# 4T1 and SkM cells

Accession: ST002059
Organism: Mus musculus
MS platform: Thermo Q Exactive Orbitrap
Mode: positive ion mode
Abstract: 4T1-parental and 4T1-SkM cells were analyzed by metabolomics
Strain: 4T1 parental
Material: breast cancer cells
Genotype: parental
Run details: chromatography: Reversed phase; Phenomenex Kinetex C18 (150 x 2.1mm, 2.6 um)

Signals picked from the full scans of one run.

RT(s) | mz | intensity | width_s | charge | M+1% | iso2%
229 | 151.035 | 8.9e5 | 2 | - | - | -
229 | 125.972 | 8.8e5 | 2 | - | - | -
229 | 92.503 | 8.3e5 | 2 | - | - | -
229 | 333.913 | 8.1e5 | 1 | - | - | -
229 | 324.883 | 7.4e5 | 2 | - | - | -
229 | 316.938 | 7.1e5 | 2 | - | - | -
229 | 68.993 | 6.2e5 | 1 | - | - | -
229 | 273.916 | 6.1e5 | 1 | - | - | -
229 | 95.044 | 5.8e5 | 3 | - | - | -
229 | 187.007 | 5.4e5 | 2 | - | - | -
229 | 137.998 | 5.1e5 | 2 | - | - | -
229 | 121.023 | 5.0e5 | 2 | - | - | -
229 | 122.547 | 7.0e7 | 3 | 1 | 1 | 2
229 | 167.013 | 4.1e7 | 3 | 1 | 5 | 1
229 | 139.018 | 3.5e7 | 4 | 1 | 4 | -
229 | 111.519 | 2.5e7 | 3 | - | - | -
229 | 81.520 | 1.6e7 | 2 | - | - | -
229 | 97.991 | 8.7e6 | 4 | - | - | -
229 | 208.039 | 7.6e6 | 3 | 1 | 7 | -
229 | 123.049 | 6.9e6 | 3 | - | - | -
229 | 125.986 | 4.9e6 | 3 | 1 | 3 | -
229 | 180.044 | 4.7e6 | 3 | 1 | 6 | -
229 | 115.964 | 3.0e6 | 2 | - | - | -
229 | 140.986 | 2.9e6 | 2 | - | - | -
229 | 153.993 | 2.7e6 | 24 | - | - | -
229 | 312.942 | 2.3e6 | 2 | 1 | 9 | 94
229 | 330.915 | 2.3e6 | 2 | - | - | -
229 | 102.532 | 2.3e6 | 3 | - | - | -
229 | 174.957 | 2.0e6 | 3 | - | - | -
229 | 157.988 | 1.8e6 | 4 | - | - | -
229 | 160.984 | 1.5e6 | 3 | - | - | -
229 | 199.015 | 1.5e6 | 4 | - | - | -
229 | 99.531 | 1.5e6 | 3 | - | - | -
229 | 100.011 | 1.1e6 | 3 | - | - | -
229 | 123.046 | 1.0e6 | 3 | - | - | -
229 | 117.959 | 1.0e6 | 3 | - | - | -
229 | 123.040 | 8.8e5 | 3 | - | - | -
229 | 171.006 | 8.8e5 | 3 | - | - | -
229 | 296.970 | 7.4e5 | 2 | - | - | -
229 | 195.020 | 6.9e5 | 11 | - | - | -
229 | 143.011 | 6.8e5 | 4 | - | - | -
229 | 219.976 | 6.8e5 | 3 | - | - | -
229 | 190.978 | 6.4e5 | 3 | - | - | -
229 | 192.022 | 6.2e5 | 5 | - | - | -
229 | 320.887 | 6.2e5 | 2 | - | - | -
229 | 145.954 | 5.9e5 | 2 | - | - | -
229 | 176.492 | 5.7e5 | 2 | - | - | -
229 | 123.545 | 5.5e5 | 3 | - | - | -
229 | 331.913 | 5.4e5 | 2 | - | - | -
229 | 164.067 | 4.9e5 | 4 | - | - | -
229 | 102.034 | 1.7e8 | 3 | 1 | 0 | 2
229 | 89.507 | 1.7e7 | 2 | - | - | -
229 | 109.522 | 1.4e7 | 6 | - | - | -
229 | 102.535 | 1.3e7 | 3 | - | - | -
229 | 90.526 | 1.0e7 | 3 | - | - | -
229 | 130.522 | 6.5e6 | 5 | - | - | -
229 | 94.045 | 4.6e6 | 3 | - | - | -
229 | 163.990 | 2.1e6 | 3 | - | - | -
229 | 140.951 | 1.7e6 | 3 | - | - | -
229 | 328.915 | 1.6e6 | 2 | - | - | -
229 | 180.022 | 1.5e6 | 3 | - | - | -
229 | 103.032 | 1.1e6 | 2 | - | - | -
229 | 271.916 | 9.2e5 | 2 | - | - | -
229 | 82.022 | 9.2e5 | 3 | - | - | -
229 | 237.020 | 8.5e5 | 4 | - | - | -
229 | 119.014 | 8.2e5 | 7 | - | - | -
229 | 176.953 | 7.9e5 | 3 | - | - | -
229 | 91.027 | 7.1e5 | 2 | - | - | -
229 | 133.993 | 6.8e5 | 4 | - | - | -
229 | 325.937 | 6.4e5 | 5 | 1 | 28 | 43
230 | 205.017 | 7.7e6 | 3 | 1 | 7 | -
230 | 195.993 | 4.6e6 | 5 | 1 | 3 | 3
230 | 223.988 | 3.6e6 | 17 | - | - | -
230 | 149.988 | 3.6e6 | 3 | 1 | 4 | -
230 | 108.023 | 1.8e6 | 5 | - | - | -
230 | 227.154 | 1.6e6 | 3 | 1 | 16 | -
230 | 174.999 | 1.3e6 | 3 | 2 | 14 | -
230 | 150.996 | 1.0e6 | 5 | - | - | -
230 | 124.956 | 1.0e6 | 4 | - | - | -
230 | 84.057 | 9.9e5 | 5 | - | - | -
230 | 99.014 | 8.0e5 | 1 | - | - | -
230 | 131.035 | 7.4e5 | 12 | - | - | -
230 | 117.024 | 6.2e5 | 2 | - | - | -
230 | 161.494 | 6.2e5 | 3 | 2 | 36 | -
230 | 225.138 | 5.1e5 | 3 | - | - | -
230 | 109.042 | 5.0e5 | 3 | - | - | -
230 | 286.906 | 5.0e5 | 5 | - | - | -
230 | 110.522 | 1.6e7 | 4 | - | - | -
230 | 167.998 | 9.5e6 | 4 | - | - | -
230 | 116.524 | 4.7e6 | 3 | - | - | -
230 | 126.972 | 1.6e6 | 5 | - | - | -
230 | 137.038 | 1.3e6 | 3 | - | - | -
230 | 88.509 | 1.2e6 | 7 | - | - | -
230 | 168.999 | 9.1e5 | 3 | - | - | -
230 | 125.529 | 1.8e6 | 4 | - | - | -
230 | 178.991 | 1.2e6 | 15 | - | - | -
230 | 91.028 | 5.0e5 | 3 | - | - | -
231 | 266.938 | 1.3e6 | 6 | 1 | 12 | -
231 | 284.910 | 1.1e6 | 7 | - | - | -
231 | 165.983 | 9.7e5 | 10 | - | - | -
231 | 83.060 | 1.4e8 | 19 | 1 | 5 | -
232 | 104.030 | 9.4e5 | 14 | - | - | -
234 | 173.030 | 7.9e5 | 16 | - | - | -
234 | 282.910 | 7.7e6 | 10 | 1 | 12 | -
234 | 84.057 | 9.9e5 | 9 | - | - | -
234 | 241.883 | 6.1e5 | 10 | - | - | -
234 | 98.984 | 5.2e5 | 15 | - | - | -
235 | 99.014 | 1.5e6 | 4 | - | - | -
235 | 172.956 | 8.7e6 | 16 | - | - | -
235 | 213.983 | 7.9e6 | 9 | 1 | 5 | 28
235 | 81.520 | 3.0e6 | 2 | - | - | -
235 | 174.953 | 2.4e6 | 16 | - | - | -
236 | 280.915 | 7.8e5 | 10 | - | - | -
236 | 211.987 | 5.0e5 | 8 | - | - | -
236 | 68.993 | 1.8e6 | 8 | - | - | -
236 | 197.020 | 1.1e6 | 12 | - | - | -
236 | 97.969 | 1.0e6 | 6 | - | - | -
237 | 112.520 | 8.0e5 | 7 | - | - | -
237 | 90.007 | 5.1e5 | 9 | - | - | -
237 | 88.509 | 1.5e6 | 2 | - | - | -
237 | 90.008 | 1.5e6 | 5 | - | - | -
238 | 224.011 | 6.3e6 | 11 | 1 | 8 | -
238 | 110.519 | 4.5e6 | 11 | - | - | -
238 | 328.915 | 4.0e6 | 10 | 1 | 9 | -
238 | 194.021 | 1.4e6 | 12 | 1 | 8 | -
238 | 117.028 | 1.2e6 | 5 | - | - | -
238 | 287.888 | 1.2e6 | 8 | - | - | -
238 | 318.886 | 1.1e6 | 7 | 1 | 12 | 32
238 | 119.523 | 9.8e5 | 11 | - | - | -
238 | 170.961 | 5.8e5 | 16 | - | - | -
238 | 326.920 | 4.9e5 | 10 | - | - | -
238 | 110.020 | 3.3e8 | 16 | 1 | 0 | -
238 | 154.990 | 1.6e8 | 18 | 1 | 4 | -
238 | 182.985 | 7.4e7 | 17 | 1 | 4 | -
238 | 110.521 | 3.3e7 | 13 | - | - | -
238 | 89.507 | 2.9e7 | 7 | - | - | -
238 | 196.017 | 2.4e7 | 12 | - | - | -
238 | 109.022 | 2.1e7 | 17 | - | - | -
238 | 152.995 | 1.1e7 | 18 | - | - | -
238 | 138.995 | 9.3e6 | 12 | 1 | 3 | -
238 | 180.990 | 4.4e6 | 17 | 1 | 4 | -
238 | 155.991 | 2.6e6 | 18 | - | - | -
238 | 68.993 | 2.2e6 | 2 | - | - | -
238 | 132.102 | 1.5e6 | 9 | - | - | -
238 | 155.987 | 9.3e5 | 17 | - | - | -
238 | 119.025 | 6.6e5 | 13 | - | - | -
238 | 157.006 | 6.1e5 | 7 | - | - | -
238 | 102.091 | 6.0e5 | 16 | - | - | -
238 | 115.964 | 5.6e5 | 2 | - | - | -
238 | 137.000 | 5.4e5 | 10 | - | - | -
238 | 98.512 | 4.0e7 | 33 | - | - | -
238 | 130.533 | 6.7e6 | 16 | - | - | -
238 | 109.524 | 1.5e6 | 11 | - | - | -
238 | 145.035 | 9.2e5 | 28 | - | - | -
238 | 234.956 | 8.7e5 | 20 | - | - | -
239 | 81.520 | 2.9e6 | 6 | - | - | -
239 | 68.993 | 2.1e6 | 3 | - | - | -
239 | 90.008 | 1.6e6 | 5 | - | - | -
239 | 90.507 | 1.2e6 | 4 | - | - | -
239 | 117.028 | 1.2e6 | 2 | - | - | -
239 | 77.999 | 1.1e6 | 5 | - | - | -
239 | 175.492 | 6.1e5 | 10 | - | - | -
239 | 97.514 | 2.5e6 | 7 | - | - | -
239 | 99.012 | 7.3e5 | 31 | - | - | -
241 | 117.028 | 8.7e5 | 4 | - | - | -
241 | 77.999 | 8.2e5 | 2 | - | - | -
241 | 200.995 | 1.0e6 | 23 | - | - | -
243 | 81.520 | 2.7e6 | 1 | - | - | -
243 | 90.507 | 1.0e6 | 1 | - | - | -
244 | 68.993 | 1.6e6 | 4 | - | - | -
244 | 90.507 | 9.5e5 | 2 | - | - | -
244 | 115.964 | 6.4e5 | 8 | - | - | -
244 | 81.520 | 2.7e6 | 4 | - | - | -
244 | 97.969 | 7.6e5 | 5 | - | - | -
245 | 97.514 | 2.2e6 | 4 | - | - | -
245 | 112.520 | 5.7e5 | 5 | - | - | -
245 | 90.507 | 9.7e5 | 4 | - | - | -
245 | 212.012 | 5.6e5 | 18 | - | - | -
246 | 90.008 | 1.1e6 | 2 | - | - | -
246 | 88.509 | 1.1e6 | 4 | - | - | -
246 | 77.999 | 9.0e5 | 5 | - | - | -
246 | 117.028 | 7.2e5 | 2 | - | - | -
246 | 115.964 | 6.0e5 | 1 | - | - | -
248 | 115.964 | 6.9e5 | 2 | - | - | -
248 | 117.028 | 8.0e5 | 2 | - | - | -
248 | 96.961 | 5.6e5 | 5 | - | - | -
248 | 135.992 | 5.2e5 | 14 | - | - | -
248 | 112.967 | 5.1e5 | 42 | - | - | -
248 | 201.991 | 5.0e5 | 17 | - | - | -
248 | 183.985 | 5.0e5 | 5 | - | - | -
249 | 179.014 | 5.4e5 | 14 | - | - | -
250 | 113.964 | 2.1e7 | 36 | 1 | 2 | -
250 | 199.988 | 1.3e7 | 13 | 1 | 4 | 2
250 | 137.987 | 8.5e6 | 14 | - | - | -
250 | 171.993 | 4.9e6 | 12 | 1 | 2 | 5
250 | 128.951 | 4.2e6 | 15 | - | - | -
250 | 227.982 | 3.3e6 | 13 | 1 | 5 | -
250 | 169.977 | 2.5e6 | 14 | - | - | -
250 | 99.014 | 2.4e6 | 32 | - | - | -
250 | 81.520 | 2.3e6 | 3 | - | - | -
